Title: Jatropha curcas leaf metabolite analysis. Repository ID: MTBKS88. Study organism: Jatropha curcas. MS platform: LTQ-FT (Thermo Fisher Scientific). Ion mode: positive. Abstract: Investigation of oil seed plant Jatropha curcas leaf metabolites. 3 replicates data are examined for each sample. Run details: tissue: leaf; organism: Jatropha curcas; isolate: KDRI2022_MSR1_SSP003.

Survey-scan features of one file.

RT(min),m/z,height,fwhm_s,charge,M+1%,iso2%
31.65,405.458,4.0e3,20,-,-,-
31.68,379.039,2.0e4,7,-,-,-
31.68,311.995,1.5e4,45,1,18,-
31.68,309.004,7.3e3,23,-,-,-
31.71,405.208,6.8e3,28,2,35,-
31.71,653.264,5.5e3,22,2,61,-
31.74,382.029,5.7e3,7,-,-,-
31.74,311.001,5.0e3,10,-,-,-
31.77,450.110,1.2e4,8,-,-,-
31.77,208.039,7.6e3,23,-,-,-
31.77,296.971,3.6e3,7,-,-,-
31.77,298.189,3.2e3,41,-,-,-
31.77,229.141,3.0e3,12,-,-,-
31.79,574.087,5.3e3,8,-,-,-
31.79,539.595,3.5e3,10,-,-,-
31.82,449.094,1.1e4,12,1,21,-
31.82,449.103,1.1e4,8,-,-,-
31.82,304.634,9.3e3,20,-,-,-
31.85,469.354,2.2e4,47,1,37,-
31.85,540.612,1.9e4,46,-,-,-
31.85,553.261,1.4e4,45,-,-,-
31.85,304.641,1.2e4,21,2,54,-
31.85,812.422,6.4e3,10,-,-,-
31.85,415.198,6.4e3,13,-,-,-
31.85,405.459,5.1e3,17,-,-,-
31.85,742.699,3.6e3,12,-,-,-
31.93,821.864,2.9e3,45,-,-,-
31.96,487.215,1.5e4,11,1,23,-
31.96,482.260,9.5e3,11,-,-,-
31.96,311.001,5.5e3,16,-,-,-
31.96,229.141,3.2e3,16,-,-,-
31.99,271.188,2.0e4,13,1,24,-
31.99,415.448,4.1e3,7,-,-,-
31.99,539.639,3.4e3,16,-,-,-
32.01,533.260,8.2e3,8,-,-,-
32.01,309.004,6.5e3,11,-,-,-
32.01,555.241,5.8e3,10,-,-,-
32.04,540.947,1.3e4,55,3,54,-
32.04,570.325,6.7e3,77,-,-,-
32.04,405.698,3.0e3,35,-,-,-
32.04,376.022,3.0e3,53,-,-,-
32.07,816.986,2.1e4,120,-,-,-
32.12,236.184,1.8e4,28,-,-,-
32.12,415.197,6.5e3,10,-,-,-
32.12,820.980,4.2e3,77,-,-,-
32.15,304.635,9.2e3,7,-,-,-
32.15,810.439,7.2e3,72,-,-,-
32.15,815.993,6.9e3,84,-,-,-
32.15,579.270,4.2e3,17,-,-,-
32.15,405.203,3.8e3,40,-,-,-
32.23,818.968,4.9e3,12,-,-,-
32.23,1101.615,3.0e3,43,-,-,-
32.26,309.004,6.3e3,15,-,-,-
32.29,405.208,7.4e3,30,-,-,-
32.29,405.459,5.6e3,21,-,-,-
32.29,515.217,4.7e3,8,-,-,-
32.32,304.641,1.0e4,31,-,-,-
32.32,304.634,8.1e3,28,-,-,-
32.32,305.136,6.1e3,43,-,-,-
32.32,381.026,3.2e3,13,-,-,-
32.32,539.544,3.0e3,16,-,-,-
32.34,1125.604,4.0e3,56,-,-,-
32.37,563.155,6.8e3,8,-,-,-
32.37,208.039,6.7e3,26,-,-,-
32.37,311.001,6.2e3,36,-,-,-
32.40,405.208,6.9e3,13,-,-,-
32.40,405.458,5.0e3,10,-,-,-
32.43,236.184,1.4e4,12,-,-,-
32.43,382.029,5.5e3,10,-,-,-
32.43,829.389,3.1e3,17,-,-,-
32.43,611.278,3.0e3,92,-,-,-
32.45,381.036,1.1e4,7,-,-,-
32.48,415.449,4.3e3,15,-,-,-
32.48,812.977,3.0e3,56,-,-,-
32.51,612.290,3.6e3,136,-,-,-
32.51,271.186,3.3e3,33,-,-,-
32.54,309.004,7.6e3,17,-,-,-
32.57,539.586,3.0e3,20,-,-,-
32.59,437.145,1.1e4,10,-,-,-
32.59,304.641,1.1e4,15,-,-,-
32.59,304.634,9.2e3,12,-,-,-
32.59,382.029,8.0e3,12,-,-,-
32.59,305.135,6.9e3,17,-,-,-
32.59,405.447,4.3e3,18,-,-,-
32.59,296.971,3.1e3,20,-,-,-
32.59,435.129,3.0e3,8,-,-,-
32.62,817.990,6.5e3,74,-,-,-
32.62,553.931,5.7e3,25,-,-,-
32.62,459.127,3.5e3,8,-,-,-
32.65,311.995,1.7e4,92,-,-,-
32.65,821.407,1.5e4,381,-,-,-
32.65,818.984,1.3e4,77,-,-,-
32.65,235.183,1.3e4,7,-,-,-
32.65,249.206,7.7e3,72,-,-,-
32.65,309.004,7.3e3,16,-,-,-
32.65,405.459,6.2e3,17,-,-,-
32.65,405.196,6.0e3,21,-,-,-
32.65,814.973,4.8e3,77,-,-,-
32.65,203.096,3.4e3,10,-,-,-
32.67,381.036,1.2e4,30,-,-,-
32.67,382.029,5.5e3,8,-,-,-
32.67,311.988,5.4e3,126,-,-,-
32.67,469.339,3.6e3,43,-,-,-
32.67,641.271,3.0e3,46,-,-,-
32.73,266.233,7.0e3,25,-,-,-
32.73,608.267,4.5e3,53,-,-,-
32.73,539.598,3.5e3,31,-,-,-
32.73,269.810,3.0e3,10,-,-,-
32.76,311.001,5.7e3,15,-,-,-
32.76,415.449,4.5e3,15,-,-,-
32.76,579.270,3.9e3,51,-,-,-
32.76,822.396,3.5e3,41,-,-,-
32.78,553.262,1.3e4,38,3,108,-
32.81,814.989,2.2e4,77,-,-,-
32.81,236.184,1.8e4,26,-,-,-
32.81,307.994,1.5e4,227,-,-,-
32.81,821.909,1.3e4,123,-,-,-
32.81,304.641,1.3e4,26,2,54,-
32.81,304.634,1.0e4,18,2,62,-
32.81,405.208,7.9e3,20,-,-,-
32.81,382.029,7.2e3,16,-,-,-
32.81,405.459,6.7e3,13,-,-,-
32.81,405.447,6.5e3,36,-,-,-
32.81,1120.730,5.9e3,67,-,-,-
32.81,608.275,4.9e3,75,-,-,-
32.81,272.191,4.1e3,30,-,-,-
32.81,613.212,3.8e3,23,-,-,-
32.81,203.096,3.1e3,11,-,-,-
32.84,380.022,1.6e4,671,-,-,-
32.84,540.947,1.3e4,72,3,56,-
32.84,661.262,7.7e3,16,2,70,-
32.84,405.196,7.0e3,11,-,-,-
32.84,236.180,6.8e3,23,-,-,-
32.84,811.904,6.1e3,48,-,-,-
32.84,814.945,5.1e3,63,-,-,-
32.84,818.414,4.2e3,25,2,80,-
32.84,311.992,4.0e3,11,-,-,-
32.84,539.607,3.7e3,10,-,-,-
32.84,844.459,3.6e3,16,-,-,-
32.84,269.800,3.2e3,13,-,-,-
32.86,570.325,6.4e3,52,-,-,-
32.89,309.004,5.8e3,8,-,-,-
32.89,631.263,4.7e3,77,-,-,-
32.92,551.104,4.7e3,11,-,-,-
32.95,819.987,3.9e3,44,-,-,-
32.95,619.258,3.1e3,8,-,-,-
32.98,569.187,1.1e4,10,-,-,-
32.98,591.169,8.7e3,10,-,-,-
32.98,405.208,5.9e3,10,-,-,-
32.98,266.232,4.8e3,8,-,-,-
32.98,311.001,4.6e3,8,-,-,-
33.00,570.827,5.9e3,26,-,-,-
33.00,405.459,5.5e3,15,-,-,-
33.03,565.156,9.6e3,11,-,-,-
33.03,304.634,8.4e3,29,-,-,-
33.06,530.281,1.3e4,7,-,-,-
33.06,535.237,9.9e3,16,-,-,-
33.06,581.187,6.5e3,10,-,-,-
33.08,308.998,3.2e3,16,-,-,-
33.11,359.731,4.7e3,20,-,-,-
33.14,359.749,3.9e3,108,-,-,-
33.14,611.215,3.0e3,33,-,-,-
33.16,610.275,1.8e4,172,-,-,-
33.16,309.004,8.4e3,21,-,-,-
33.16,405.208,7.8e3,18,-,-,-
33.16,305.136,5.9e3,23,-,-,-
33.16,266.232,5.6e3,15,-,-,-
33.16,415.449,4.6e3,31,-,-,-
33.16,203.096,3.5e3,20,-,-,-
33.16,818.940,3.3e3,39,-,-,-
33.16,821.391,3.2e3,72,-,-,-
33.16,739.239,3.2e3,24,-,-,-
33.16,553.589,3.0e3,10,-,-,-
33.22,504.212,1.2e4,5,-,-,-
33.22,626.279,4.9e3,103,-,-,-
33.25,379.039,2.3e4,18,-,-,-
33.27,540.613,1.8e4,82,-,-,-
33.27,571.198,7.1e3,8,-,-,-
33.27,280.604,5.4e3,7,-,-,-
33.30,565.181,2.0e4,8,-,-,-
33.30,445.207,1.9e4,8,-,-,-
33.30,498.238,1.7e4,8,1,18,-
33.30,607.266,1.7e4,72,-,-,-
33.30,498.248,1.6e4,10,-,-,-
33.30,301.165,1.2e4,8,-,-,-
33.30,381.036,1.0e4,29,-,-,-
33.30,485.200,7.2e3,10,-,-,-
33.30,843.456,6.9e3,15,-,-,-
33.30,463.203,5.5e3,8,-,-,-
33.30,562.342,4.5e3,104,-,-,-
33.30,609.304,3.8e3,75,-,-,-
33.33,481.228,9.6e3,12,-,-,-
33.33,260.091,5.0e3,8,-,-,-
33.36,811.905,4.6e3,13,-,-,-
33.36,229.141,2.9e3,29,-,-,-
33.39,304.641,1.2e4,40,-,-,-
33.39,550.243,4.6e3,11,-,-,-
33.39,203.097,3.3e3,24,-,-,-
33.39,376.022,2.9e3,26,-,-,-
33.41,289.590,1.1e4,5,-,-,-
33.41,405.459,6.3e3,26,-,-,-
33.41,405.196,6.3e3,31,-,-,-
33.41,269.810,4.2e3,36,-,-,-
33.44,249.206,6.7e3,26,-,-,-
33.44,405.208,6.6e3,19,-,-,-
33.44,561.851,3.2e3,33,-,-,-
33.46,271.060,1.6e4,5,-,-,-
33.46,304.634,8.7e3,15,-,-,-
33.46,674.118,7.5e3,8,-,-,-
33.46,812.421,6.2e3,44,-,-,-
33.46,290.085,3.2e3,11,-,-,-
33.49,289.588,2.3e4,12,2,38,-
33.49,289.576,1.7e4,9,2,20,-
33.49,887.228,1.5e4,6,2,85,-
33.49,289.577,1.4e4,9,2,24,-
33.49,1187.447,1.3e4,12,1,65,44
33.49,289.591,8.4e3,11,-,-,-
33.49,290.087,8.1e3,11,-,-,-
33.49,1195.284,7.7e3,6,1,61,-
33.49,601.166,7.2e3,9,-,-,-
33.49,623.136,6.9e3,9,-,-,-
33.49,1158.386,5.4e3,8,-,-,-
33.49,598.120,4.6e3,8,2,74,-
33.49,704.118,4.2e3,11,-,-,-
33.51,271.060,2.0e4,5,-,-,-
33.51,663.124,1.3e4,12,-,-,-
33.51,658.145,1.2e4,11,1,34,-
33.51,669.141,1.1e4,12,-,-,-
33.51,1099.500,6.8e3,9,2,156,-
33.51,578.669,6.5e3,11,-,-,-
33.51,266.233,6.4e3,21,-,-,-
33.51,685.106,6.1e3,9,-,-,-
33.51,579.204,4.8e3,8,-,-,-
33.51,271.055,3.9e3,9,-,-,-
33.51,300.577,3.8e3,11,-,-,-
33.51,611.278,3.2e3,17,-,-,-
33.54,737.129,5.9e3,11,-,-,-
33.54,578.645,4.2e3,9,-,-,-
33.54,492.340,3.7e3,19,-,-,-
33.54,380.042,3.2e3,74,-,-,-
33.57,236.185,1.7e4,8,-,-,-
33.57,272.191,4.3e3,36,-,-,-
33.62,381.036,1.1e4,11,-,-,-
33.64,236.184,1.8e4,31,-,-,-
33.64,470.357,8.2e3,28,-,-,-
33.64,208.039,8.0e3,59,-,-,-
33.64,541.281,6.3e3,33,-,-,-
33.67,491.336,6.8e3,140,-,-,-
33.67,405.214,3.2e3,62,-,-,-
33.76,309.004,7.9e3,61,-,-,-
33.76,405.447,5.3e3,41,-,-,-
33.76,553.930,5.0e3,33,-,-,-
33.79,381.036,9.4e3,10,-,-,-
33.79,470.357,6.4e3,10,-,-,-
33.81,701.300,7.9e3,12,-,-,-
33.81,415.198,4.6e3,33,-,-,-
33.90,373.223,5.9e3,7,-,-,-
33.93,235.183,1.2e4,7,-,-,-
33.93,395.204,5.4e3,7,-,-,-
33.93,813.996,3.2e3,28,-,-,-
33.95,405.459,5.4e3,26,-,-,-
33.95,311.001,5.0e3,15,-,-,-
33.95,551.352,3.1e3,51,-,-,-
33.98,814.989,2.0e4,150,1,39,-
33.98,311.995,1.5e4,34,1,18,-
33.98,304.641,1.3e4,38,-,-,-
33.98,818.984,1.2e4,70,-,-,-
33.98,405.208,7.6e3,23,-,-,-
33.98,814.973,5.0e3,54,-,-,-
33.98,1176.523,3.4e3,16,-,-,-
33.98,613.212,3.0e3,8,-,-,-
34.01,812.992,9.6e3,63,-,-,-
34.01,820.980,4.2e3,36,-,-,-
34.04,272.191,4.0e3,26,-,-,-
34.06,304.634,8.9e3,59,-,-,-
34.09,609.305,3.3e3,35,-,-,-
34.09,608.775,2.9e3,18,-,-,-
34.12,749.358,1.1e4,10,1,42,-
34.12,744.402,5.9e3,13,-,-,-
34.12,819.987,4.9e3,25,-,-,-
34.12,684.814,4.7e3,7,-,-,-
34.12,383.165,3.7e3,18,-,-,-
34.12,818.938,2.9e3,44,-,-,-
34.14,601.254,2.2e4,10,1,32,-
34.14,601.230,4.0e3,8,-,-,-
34.14,298.189,3.9e3,33,-,-,-
34.14,601.244,3.5e3,11,-,-,-
34.20,311.001,6.7e3,13,-,-,-
34.20,405.447,5.2e3,10,-,-,-
34.22,307.994,1.6e4,97,-,-,-
34.22,405.196,6.9e3,38,-,-,-
34.22,816.970,6.8e3,50,1,50,-
34.22,305.136,6.3e3,61,-,-,-
34.22,305.142,6.3e3,92,-,-,-
34.22,208.039,6.3e3,38,-,-,-
34.22,814.945,5.7e3,43,-,-,-
34.22,539.588,4.1e3,20,-,-,-
34.22,821.864,3.8e3,42,-,-,-
34.22,607.256,3.2e3,20,-,-,-
34.25,235.183,1.3e4,10,-,-,-
34.25,553.930,3.8e3,11,-,-,-
34.28,535.236,4.0e3,10,-,-,-
34.28,540.928,3.1e3,8,-,-,-
34.31,503.210,1.7e4,8,-,-,-
34.31,304.641,1.1e4,35,-,-,-
34.31,498.255,9.8e3,10,-,-,-
34.31,818.414,3.7e3,20,-,-,-
34.31,812.977,3.3e3,45,-,-,-
34.31,1119.648,3.2e3,13,-,-,-
34.33,449.107,6.8e3,11,-,-,-
34.39,470.357,9.0e3,33,-,-,-
34.39,405.208,6.8e3,56,-,-,-
34.39,405.458,5.7e3,17,-,-,-
34.42,271.188,1.9e4,22,-,-,-
34.42,541.281,5.6e3,13,-,-,-
34.42,811.906,5.0e3,17,-,-,-
34.45,428.249,3.7e3,7,-,-,-
34.45,359.750,3.4e3,14,-,-,-
34.47,449.108,2.1e4,12,1,31,-
34.47,530.281,6.8e3,10,-,-,-
34.47,305.144,4.4e3,12,-,-,-
34.47,1032.445,3.8e3,17,-,-,-
34.47,449.094,3.7e3,12,-,-,-
34.47,1174.507,3.6e3,14,-,-,-
34.50,1192.518,1.4e4,14,1,55,-
34.50,311.995,1.4e4,15,-,-,-
34.50,433.100,1.1e4,8,-,-,-
34.50,433.110,7.1e3,12,-,-,-
34.53,382.029,5.9e3,14,-,-,-
34.53,742.698,4.0e3,10,-,-,-
34.56,818.915,3.6e3,40,-,-,-
34.59,811.921,1.7e4,92,-,-,-
34.59,381.036,1.0e4,33,-,-,-
34.59,266.233,6.6e3,63,-,-,-
34.61,635.297,3.1e3,24,-,-,-
34.67,305.136,6.0e3,12,-,-,-
34.70,611.278,3.8e3,10,-,-,-
34.73,1208.513,9.6e3,12,1,58,-
34.73,208.039,7.6e3,10,-,-,-
34.75,1014.469,8.0e3,10,1,55,-
34.75,269.809,3.0e3,20,-,-,-
34.81,325.123,7.0e3,13,-,-,-
34.81,646.329,6.2e3,13,-,-,-
34.81,1176.485,5.8e3,10,-,-,-
34.81,812.420,5.3e3,21,-,-,-
34.81,311.988,4.6e3,99,-,-,-
34.81,415.448,4.1e3,11,-,-,-
34.84,593.281,1.4e4,15,1,36,-
34.84,651.284,9.6e3,13,1,45,-
34.84,481.400,4.7e3,10,-,-,-
34.84,628.292,4.5e3,11,-,-,-
34.84,203.096,3.3e3,27,-,-,-
34.84,812.949,3.1e3,25,-,-,-
34.84,811.443,3.1e3,58,-,-,-
34.86,633.264,6.7e3,10,-,-,-
34.86,633.247,6.5e3,13,-,-,-
34.86,309.004,6.0e3,20,-,-,-
34.86,359.754,5.4e3,74,-,-,-
34.86,539.635,5.3e3,37,-,-,-
34.86,229.141,4.7e3,11,-,-,-
34.86,539.594,4.6e3,21,-,-,-
34.86,641.271,3.0e3,33,-,-,-
34.89,575.270,1.4e4,16,-,-,-
34.89,765.352,8.4e3,10,-,-,-
34.89,760.397,8.0e3,11,-,-,-
34.89,305.142,7.0e3,18,-,-,-
34.89,415.198,5.8e3,15,-,-,-
34.89,743.369,4.9e3,11,-,-,-
34.89,298.189,4.1e3,7,-,-,-
34.89,579.270,4.0e3,33,-,-,-
34.89,272.191,3.4e3,10,-,-,-
34.92,609.294,2.3e4,78,-,-,-
34.92,470.357,1.1e4,18,-,-,-
34.92,305.135,6.5e3,17,-,-,-
34.92,405.196,6.1e3,22,-,-,-
34.92,405.447,5.6e3,30,-,-,-
34.92,1123.726,5.3e3,19,-,-,-
34.92,208.039,4.6e3,7,-,-,-
34.92,415.449,4.5e3,8,-,-,-
34.92,609.305,4.5e3,21,-,-,-
34.95,540.947,1.6e4,85,-,-,-
34.95,553.930,5.0e3,13,-,-,-
34.95,312.998,3.6e3,80,-,-,-
34.97,821.893,4.4e3,39,-,-,-
34.97,1118.692,4.0e3,16,-,-,-
35.00,304.640,1.2e4,11,-,-,-
35.00,818.939,3.1e3,93,-,-,-
35.02,236.184,1.9e4,15,-,-,-
35.02,311.001,5.3e3,11,-,-,-
35.02,309.004,5.3e3,10,-,-,-
35.05,566.238,1.1e4,16,-,-,-
35.05,541.281,4.8e3,15,-,-,-
35.05,561.851,3.0e3,69,-,-,-
35.08,998.439,6.1e3,27,-,-,-
35.08,1101.616,3.3e3,61,-,-,-
35.11,1030.436,6.1e3,11,-,-,-
35.11,1030.395,5.9e3,7,-,-,-
35.11,1012.455,4.2e3,9,-,-,-
35.11,635.297,3.0e3,22,-,-,-
35.13,832.899,3.0e3,9,-,-,-
